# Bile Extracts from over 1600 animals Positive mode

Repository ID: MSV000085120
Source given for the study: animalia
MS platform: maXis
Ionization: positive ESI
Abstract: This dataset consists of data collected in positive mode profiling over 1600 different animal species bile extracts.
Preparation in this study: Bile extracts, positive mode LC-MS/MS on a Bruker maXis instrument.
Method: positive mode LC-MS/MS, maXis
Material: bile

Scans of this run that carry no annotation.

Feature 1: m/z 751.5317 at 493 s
{751.532, 100}
{413.263, 2}

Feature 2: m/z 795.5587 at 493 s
{795.558, 100}
{184.071, 1}
{727.460, 1}

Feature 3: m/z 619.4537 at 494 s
{619.452, 100}
{540.004, 5}
{477.989, 2}
{558.022, 2}
{475.990, 2}
{455.988, 1}
{171.062, 1}
{393.973, 1}
{415.973, 1}
{413.980, 1}
{127.036, 1}
{155.068, 1}
{617.426, 1}
{243.119, 1}

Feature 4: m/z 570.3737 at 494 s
{570.373, 100}
{364.174, 10}
{365.169, 3}
{567.330, 3}
{315.180, 3}
{568.333, 3}
{567.386, 3}
{165.088, 2}
{441.319, 2}
{427.304, 2}
{568.566, 2}
{568.505, 2}
{265.259, 2}
{121.067, 2}

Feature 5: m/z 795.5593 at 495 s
{795.560, 100}
{184.074, 2}

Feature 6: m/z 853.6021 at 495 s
{853.601, 100}
{851.588, 3}

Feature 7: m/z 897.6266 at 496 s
{897.627, 100}
{895.611, 1}
{895.529, 1}

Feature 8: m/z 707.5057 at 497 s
{707.506, 100}

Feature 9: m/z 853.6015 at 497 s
{853.602, 100}
{851.584, 1}

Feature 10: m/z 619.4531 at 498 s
{619.453, 100}
{540.007, 3}
{558.016, 1}
{155.067, 1}
{477.989, 1}
{171.066, 1}
{393.972, 1}
{127.035, 1}
{243.122, 1}

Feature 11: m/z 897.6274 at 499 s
{897.628, 100}
{897.311, 1}

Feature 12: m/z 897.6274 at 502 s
{897.628, 100}

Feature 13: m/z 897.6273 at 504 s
{897.628, 100}
{897.297, 1}

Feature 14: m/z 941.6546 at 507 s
{941.654, 100}
{809.590, 4}
{809.531, 3}
{810.580, 2}
{738.530, 1}
{822.506, 1}
{721.529, 1}
{738.575, 1}
{740.539, 1}
{854.549, 1}
{937.597, 1}
{864.260, 1}
{853.615, 1}
{677.451, 1}

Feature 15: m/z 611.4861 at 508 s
{291.231, 100}
{121.065, 95}
{165.091, 92}
{609.404, 71}
{133.085, 65}
{177.111, 53}
{209.116, 45}
{149.095, 44}
{359.201, 39}
{135.080, 38}
{163.112, 33}
{247.206, 31}
{292.232, 28}
{147.078, 25}

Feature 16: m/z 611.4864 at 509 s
{165.090, 100}
{121.063, 93}
{133.085, 87}
{291.229, 82}
{609.390, 55}
{247.204, 53}
{359.201, 53}
{209.117, 47}
{149.095, 39}
{135.077, 35}
{177.113, 34}
{147.080, 28}
{485.346, 24}
{200.955, 21}

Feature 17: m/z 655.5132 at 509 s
{291.232, 100}
{133.085, 80}
{653.430, 74}
{165.090, 68}
{177.114, 52}
{135.080, 50}
{209.114, 47}
{149.093, 39}
{247.203, 37}
{121.061, 32}
{147.081, 29}
{403.226, 28}
{163.107, 27}
{589.436, 22}

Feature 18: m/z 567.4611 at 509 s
{121.063, 100}
{315.181, 67}
{165.090, 67}
{565.370, 45}
{209.113, 35}
{501.391, 34}
{133.083, 31}
{291.226, 30}
{135.082, 28}
{247.208, 28}
{163.114, 23}
{177.115, 19}
{122.068, 19}
{271.159, 18}

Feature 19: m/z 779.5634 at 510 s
{779.564, 100}
{486.267, 1}
{777.552, 1}
{721.513, 1}
{184.071, 1}
{146.981, 1}
{599.502, 1}
{722.506, 1}
{148.001, 1}

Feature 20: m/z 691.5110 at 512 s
{691.511, 100}
{184.073, 2}
{689.487, 2}
{689.440, 2}
{689.936, 1}

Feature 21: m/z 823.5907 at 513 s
{823.590, 100}
{823.295, 1}

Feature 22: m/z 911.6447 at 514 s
{911.643, 100}
{259.174, 3}
{527.305, 1}
{305.971, 1}
{779.572, 1}
{471.242, 1}
{909.604, 1}
{501.391, 1}
{853.613, 1}
{779.512, 1}
{435.292, 1}
{415.195, 1}
{486.259, 1}
{284.006, 1}

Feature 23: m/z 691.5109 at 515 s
{691.511, 100}
{184.073, 1}
{689.437, 1}
{689.943, 1}

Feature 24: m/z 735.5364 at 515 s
{735.538, 100}
{184.073, 1}

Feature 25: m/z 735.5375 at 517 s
{735.537, 100}
{184.074, 1}

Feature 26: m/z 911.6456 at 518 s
{911.642, 100}
{259.171, 7}
{305.976, 5}
{226.952, 3}
{779.565, 2}
{515.406, 2}
{200.952, 2}
{336.922, 1}
{306.983, 1}
{853.616, 1}
{909.625, 1}
{283.009, 1}
{544.274, 1}
{780.558, 1}

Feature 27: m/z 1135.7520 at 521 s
{1135.753, 100}
{226.945, 3}
{939.586, 2}
{1133.743, 2}
{1133.682, 2}
{722.562, 2}
{175.105, 2}
{1132.779, 2}
{1130.813, 2}
{966.628, 2}
{545.305, 1}
{486.251, 1}
{1132.828, 1}
{1131.803, 1}

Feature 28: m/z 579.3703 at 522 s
{579.365, 100}
{576.428, 34}
{564.529, 32}
{577.414, 22}
{315.177, 19}
{133.088, 18}
{534.515, 16}
{121.064, 15}
{546.515, 13}
{577.374, 11}
{216.920, 8}
{227.125, 8}
{247.171, 8}
{320.866, 7}

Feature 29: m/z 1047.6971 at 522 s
{1047.696, 100}
{1045.681, 2}
{226.951, 1}
{1044.745, 1}
{1043.746, 1}
{1043.647, 1}
{1045.775, 1}
{216.919, 1}
{1045.549, 1}

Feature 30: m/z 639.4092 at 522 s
{639.408, 100}
{636.472, 13}
{637.431, 8}
{635.478, 3}
{311.295, 2}
{507.334, 2}
{635.447, 2}
{553.277, 2}
{184.879, 1}
{264.263, 1}
{165.094, 1}
{248.205, 1}
{287.139, 1}
{283.263, 1}

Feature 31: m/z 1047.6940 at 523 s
{1047.698, 100}
{1045.694, 2}
{1043.738, 1}
{226.951, 1}
{1044.741, 1}
{1043.658, 1}
{810.606, 1}

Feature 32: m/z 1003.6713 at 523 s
{1003.671, 100}
{1001.647, 3}
{999.686, 2}
{1000.705, 1}
{226.959, 1}
{175.096, 1}
{226.934, 1}
{1000.630, 1}

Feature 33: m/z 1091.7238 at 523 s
{1091.725, 100}
{1089.710, 5}
{1089.623, 2}
{226.953, 2}
{959.621, 1}
{682.468, 1}
{1004.694, 1}
{122.986, 1}
{149.095, 1}
{1087.759, 1}
{958.720, 1}
{697.179, 1}
{777.532, 1}
{659.658, 1}

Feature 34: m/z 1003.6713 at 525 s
{1003.671, 100}
{1001.660, 2}
{226.953, 1}
{1000.699, 1}
{999.685, 1}

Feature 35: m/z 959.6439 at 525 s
{959.644, 100}
{957.630, 2}
{956.681, 2}
{955.654, 1}

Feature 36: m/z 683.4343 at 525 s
{683.433, 100}
{681.474, 9}
{680.505, 6}
{544.270, 5}
{681.427, 4}
{679.512, 4}
{679.491, 3}
{545.258, 3}
{184.896, 2}
{209.119, 2}
{544.162, 2}
{252.883, 2}
{544.194, 2}
{680.411, 2}

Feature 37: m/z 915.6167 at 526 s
{915.617, 100}
{913.605, 6}
{912.634, 5}
{911.645, 4}
{469.328, 4}
{226.952, 1}
{200.949, 1}
{470.286, 1}
{527.306, 1}
{782.607, 1}
{415.131, 1}
{464.289, 1}
{470.327, 1}
{783.577, 1}

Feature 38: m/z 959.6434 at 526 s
{959.643, 100}
{957.631, 1}
{956.679, 1}
{956.602, 1}
{955.652, 1}

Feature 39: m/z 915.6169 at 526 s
{915.615, 100}
{913.602, 3}
{912.651, 2}
{469.323, 1}
{911.654, 1}
{912.601, 1}
{911.595, 1}
{912.557, 1}
{913.507, 1}

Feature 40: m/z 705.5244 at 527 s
{705.528, 100}
{226.956, 5}
{184.070, 3}
{284.296, 2}
{127.038, 2}
{294.933, 2}
{639.402, 2}
{703.500, 1}
{200.951, 1}
{702.487, 1}
{232.920, 1}
{383.102, 1}
{295.090, 1}
{353.797, 1}

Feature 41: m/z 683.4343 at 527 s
{683.435, 100}
{681.471, 7}
{680.466, 5}
{544.276, 5}
{680.513, 5}
{679.480, 3}
{545.264, 2}
{681.319, 2}
{546.287, 2}
{165.091, 2}
{215.083, 1}
{176.068, 1}
{226.952, 1}
{107.086, 1}

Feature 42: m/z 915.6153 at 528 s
{915.615, 100}
{913.601, 2}
{469.336, 2}
{912.651, 1}
{911.636, 1}
{470.352, 1}

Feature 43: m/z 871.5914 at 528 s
{871.590, 100}
{869.578, 3}
{868.619, 2}
{867.627, 2}
{226.952, 1}

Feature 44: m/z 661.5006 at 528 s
{661.498, 100}
{184.891, 2}
{200.956, 2}
{264.269, 2}
{595.391, 2}
{268.942, 2}
{252.880, 2}
{265.274, 2}
{594.511, 1}
{521.353, 1}
{544.249, 1}
{596.384, 1}
{135.028, 1}
{469.371, 1}

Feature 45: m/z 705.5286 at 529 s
{705.526, 100}
{226.952, 10}
{184.073, 5}
{639.414, 4}
{184.891, 3}
{227.977, 3}
{158.957, 3}
{225.984, 3}
{639.347, 3}
{640.434, 2}
{162.052, 2}
{246.107, 2}
{639.260, 2}
{485.355, 2}

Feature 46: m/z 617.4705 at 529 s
{617.473, 100}
{540.004, 3}
{244.123, 2}
{226.952, 2}
{477.318, 2}
{127.038, 2}
{111.039, 2}
{165.097, 2}
{176.066, 2}
{393.959, 2}
{209.116, 1}
{475.975, 1}
{199.086, 1}
{597.322, 1}

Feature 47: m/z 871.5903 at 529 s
{871.592, 100}
{869.582, 1}
{867.619, 1}
{869.524, 1}
{868.627, 1}
{226.947, 1}

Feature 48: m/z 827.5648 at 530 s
{827.563, 100}
{825.547, 4}
{824.605, 4}
{226.953, 2}
{823.564, 2}
{824.545, 2}
{823.626, 2}
{184.076, 1}
{216.923, 1}
{824.491, 1}
{526.265, 1}
{825.404, 1}
{527.273, 1}

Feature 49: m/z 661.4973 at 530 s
{661.500, 100}
{320.863, 5}
{264.267, 4}
{264.246, 4}
{171.061, 4}
{595.387, 3}
{282.279, 3}
{232.089, 3}
{252.887, 3}
{135.004, 3}
{184.883, 3}
{155.064, 3}
{544.259, 2}
{127.038, 2}

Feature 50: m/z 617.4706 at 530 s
{617.474, 100}
{540.001, 7}
{171.065, 4}
{615.384, 4}
{477.990, 4}
{226.953, 4}
{162.049, 3}
{477.251, 3}
{216.928, 2}
{335.221, 2}
{351.964, 2}
{393.975, 2}
{135.121, 2}
{351.941, 2}

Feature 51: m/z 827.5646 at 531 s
{827.566, 100}
{824.587, 1}
{825.545, 1}
{823.595, 1}
{226.953, 1}
{824.511, 1}

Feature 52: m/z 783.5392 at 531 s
{783.539, 100}
{184.071, 7}
{780.570, 6}
{779.562, 5}
{781.530, 4}
{781.182, 2}
{226.953, 1}
{780.441, 1}
{750.426, 1}
{146.987, 1}
{779.423, 1}
{216.927, 1}

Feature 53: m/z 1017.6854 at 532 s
{1017.688, 100}
{1015.679, 5}
{226.957, 4}
{158.968, 3}
{252.884, 2}
{544.279, 2}
{1014.726, 2}
{267.058, 2}
{628.543, 2}
{1015.740, 2}
{810.593, 2}
{200.943, 2}
{354.969, 2}
{260.935, 2}

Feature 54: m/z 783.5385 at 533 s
{783.539, 100}
{781.188, 30}
{184.073, 3}
{780.570, 2}
{781.530, 2}
{779.564, 2}

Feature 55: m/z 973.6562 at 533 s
{973.659, 100}
{971.656, 4}
{226.950, 3}
{970.632, 3}
{766.564, 2}
{781.154, 2}
{776.576, 2}
{768.591, 2}
{766.400, 2}
{784.200, 2}
{160.952, 1}
{613.115, 1}
{809.603, 1}
{767.592, 1}

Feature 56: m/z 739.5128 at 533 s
{739.512, 100}
{299.062, 24}
{736.549, 12}
{359.023, 11}
{239.098, 9}
{167.048, 8}
{225.042, 8}
{737.506, 5}
{360.024, 5}
{415.034, 5}
{300.064, 5}
{344.977, 5}
{735.539, 4}
{281.049, 4}

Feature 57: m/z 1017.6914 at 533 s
{1017.685, 100}
{226.955, 9}
{1015.668, 6}
{544.266, 6}
{545.257, 5}
{767.598, 4}
{781.166, 4}
{811.611, 3}
{959.609, 3}
{853.624, 3}
{782.163, 3}
{546.822, 3}
{352.883, 3}
{366.007, 3}

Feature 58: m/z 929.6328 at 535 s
{929.634, 100}
{927.631, 5}
{226.948, 5}
{859.540, 2}
{766.560, 2}
{925.683, 2}
{135.005, 2}
{216.921, 2}
{315.111, 1}
{351.227, 1}
{456.843, 1}
{927.562, 1}
{624.167, 1}
{873.774, 1}

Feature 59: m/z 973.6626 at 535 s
{973.660, 100}
{226.952, 8}
{362.930, 6}
{216.918, 5}
{767.580, 4}
{971.624, 4}
{766.578, 4}
{903.574, 3}
{970.604, 3}
{158.964, 3}
{175.107, 3}
{200.948, 2}
{544.274, 2}
{429.322, 2}

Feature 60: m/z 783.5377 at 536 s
{783.537, 100}
{781.189, 25}
{184.072, 5}
{781.528, 3}
{780.571, 2}
{779.557, 2}
{216.917, 1}
